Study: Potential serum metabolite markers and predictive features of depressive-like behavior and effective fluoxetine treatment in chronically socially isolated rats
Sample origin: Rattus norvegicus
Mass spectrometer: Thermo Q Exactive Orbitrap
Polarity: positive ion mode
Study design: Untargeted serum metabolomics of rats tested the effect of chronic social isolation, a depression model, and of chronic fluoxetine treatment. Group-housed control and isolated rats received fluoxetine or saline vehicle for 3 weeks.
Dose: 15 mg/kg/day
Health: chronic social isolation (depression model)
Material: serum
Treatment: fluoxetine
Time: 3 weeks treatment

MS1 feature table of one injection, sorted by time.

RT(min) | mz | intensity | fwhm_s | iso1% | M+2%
11.92 | 240.0787 | 1.1e5 | 98 | - | -
11.98 | 120.0653 | 1.0e6 | 13 | - | -
11.98 | 147.0699 | 8.1e5 | 13 | - | -
11.98 | 255.9773 | 7.9e5 | 13 | - | -
11.98 | 192.0371 | 7.7e5 | 10 | - | -
11.98 | 213.0842 | 5.5e5 | 10 | - | -
11.98 | 82.0650 | 8.8e4 | 23 | - | -
11.98 | 202.1070 | 7.1e4 | 32 | - | -
11.98 | 158.0810 | 6.0e4 | 29 | - | -
11.98 | 83.0801 | 5.9e4 | 39 | - | -
12.03 | 101.0708 | 1.5e6 | 13 | - | -
12.03 | 170.0613 | 1.1e6 | 10 | - | -
12.03 | 148.0732 | 1.1e6 | 13 | - | -
12.03 | 117.0657 | 8.0e5 | 13 | - | -
12.03 | 152.0315 | 7.5e5 | 10 | - | -
12.03 | 102.0548 | 7.0e5 | 19 | - | -
12.03 | 131.0467 | 4.3e5 | 16 | - | -
12.03 | 80.0494 | 1.1e5 | 49 | - | -
12.03 | 144.0653 | 1.1e5 | 55 | - | -
12.03 | 142.0861 | 7.1e4 | 95 | - | -
12.09 | 149.0264 | 7.3e5 | 13 | - | -
12.09 | 79.0429 | 6.9e5 | 13 | - | -
12.09 | 83.0577 | 4.3e5 | 29 | - | -
12.09 | 518.3204 | 2.0e5 | 23 | 23 | -
12.09 | 126.0218 | 9.2e4 | 78 | - | -
12.09 | 175.1074 | 9.0e4 | 36 | - | -
12.09 | 83.0693 | 8.5e4 | 26 | - | -
12.09 | 542.3203 | 8.4e4 | 65 | - | -
12.09 | 60.0809 | 6.4e4 | 135 | - | -
12.09 | 566.3197 | 6.4e4 | 23 | - | -
12.09 | 145.1051 | 6.2e4 | 79 | - | -
12.09 | 265.1111 | 6.1e4 | 59 | - | -
12.14 | 88.0755 | 5.5e5 | 23 | - | -
12.14 | 158.1173 | 3.3e5 | 82 | - | -
12.14 | 318.0641 | 1.7e5 | 10 | - | -
12.14 | 218.0008 | 1.7e5 | 13 | - | -
12.14 | 157.0970 | 1.4e5 | 85 | - | -
12.14 | 544.3387 | 1.2e5 | 69 | 37 | -
12.14 | 345.0747 | 1.2e5 | 13 | - | -
12.14 | 127.1228 | 7.2e4 | 32 | - | -
12.14 | 82.0416 | 6.7e4 | 224 | - | -
12.14 | 282.1176 | 5.3e4 | 20 | - | -
12.14 | 299.1823 | 5.0e4 | 75 | - | -
12.14 | 137.0707 | 3.0e4 | 284 | - | -
12.19 | 87.0551 | 1.3e6 | 13 | - | -
12.19 | 132.0766 | 1.1e6 | 13 | - | -
12.19 | 116.0340 | 7.9e5 | 10 | - | -
12.19 | 146.0809 | 5.7e5 | 23 | - | -
12.19 | 74.0236 | 3.8e5 | 13 | - | -
12.19 | 165.0877 | 3.1e5 | 10 | - | -
12.19 | 203.1023 | 2.7e5 | 13 | - | -
12.19 | 189.0867 | 2.2e5 | 10 | - | -
12.19 | 70.0287 | 1.8e5 | 16 | - | -
12.19 | 157.0604 | 1.4e5 | 10 | - | -
12.19 | 154.0205 | 1.3e5 | 13 | - | -
12.19 | 118.0796 | 1.2e5 | 13 | - | -
12.19 | 138.0547 | 1.2e5 | 32 | - | -
12.19 | 124.0887 | 1.1e5 | 29 | - | -
12.19 | 546.3519 | 1.0e5 | 23 | - | -
12.19 | 251.0995 | 7.8e4 | 36 | - | -
12.19 | 234.0764 | 6.2e4 | 16 | - | -
12.19 | 154.0583 | 6.2e4 | 20 | - | -
12.19 | 228.0064 | 5.4e4 | 20 | - | -
12.19 | 99.0551 | 4.5e4 | 185 | - | -
12.19 | 80.0368 | 3.5e4 | 89 | - | -
12.19 | 148.0966 | 3.5e4 | 142 | - | -
12.19 | 156.0766 | 3.3e4 | 66 | - | -
12.19 | 172.1522 | 2.6e4 | 29 | - | -
12.19 | 123.0914 | 2.5e4 | 33 | - | -
12.25 | 173.0918 | 1.1e6 | 10 | - | -
12.25 | 74.0600 | 7.8e5 | 39 | - | -
12.25 | 150.0759 | 7.5e5 | 13 | - | -
12.25 | 144.1017 | 7.3e5 | 59 | - | -
12.25 | 141.1132 | 5.6e5 | 13 | - | -
12.25 | 127.0864 | 5.2e5 | 10 | - | -
12.25 | 106.0527 | 4.1e5 | 10 | - | -
12.25 | 277.0376 | 3.7e5 | 13 | - | -
12.25 | 120.0806 | 3.2e5 | 141 | - | -
12.25 | 336.1910 | 9.9e4 | 13 | - | -
12.25 | 200.9954 | 7.2e4 | 13 | - | -
12.25 | 238.1089 | 6.1e4 | 76 | - | -
12.25 | 121.0687 | 5.8e4 | 46 | - | -
12.25 | 103.0864 | 4.8e4 | 105 | - | -
12.25 | 134.0809 | 4.3e4 | 36 | - | -
12.25 | 75.0552 | 2.9e4 | 23 | - | -
12.30 | 74.0964 | 1.2e6 | 26 | - | -
12.30 | 249.1075 | 4.8e5 | 20 | - | -
12.30 | 896.4837 | 4.4e5 | 13 | 99 | -
12.30 | 234.0968 | 1.6e5 | 23 | - | -
12.30 | 252.1073 | 1.4e5 | 26 | - | -
12.30 | 244.1287 | 1.3e5 | 13 | - | -
12.30 | 126.0547 | 8.9e4 | 662 | - | -
12.30 | 239.0967 | 5.6e4 | 33 | - | -
12.30 | 229.1543 | 3.1e4 | 43 | - | -
12.30 | 177.1343 | 3.0e4 | 26 | - | -
12.30 | 520.5075 | 2.8e4 | 96 | - | -
12.30 | 127.0500 | 2.7e4 | 96 | - | -
12.30 | 168.0652 | 2.4e4 | 26 | - | -
12.30 | 159.0914 | 2.0e4 | 20 | - | -
12.36 | 134.0446 | 1.2e6 | 13 | - | -
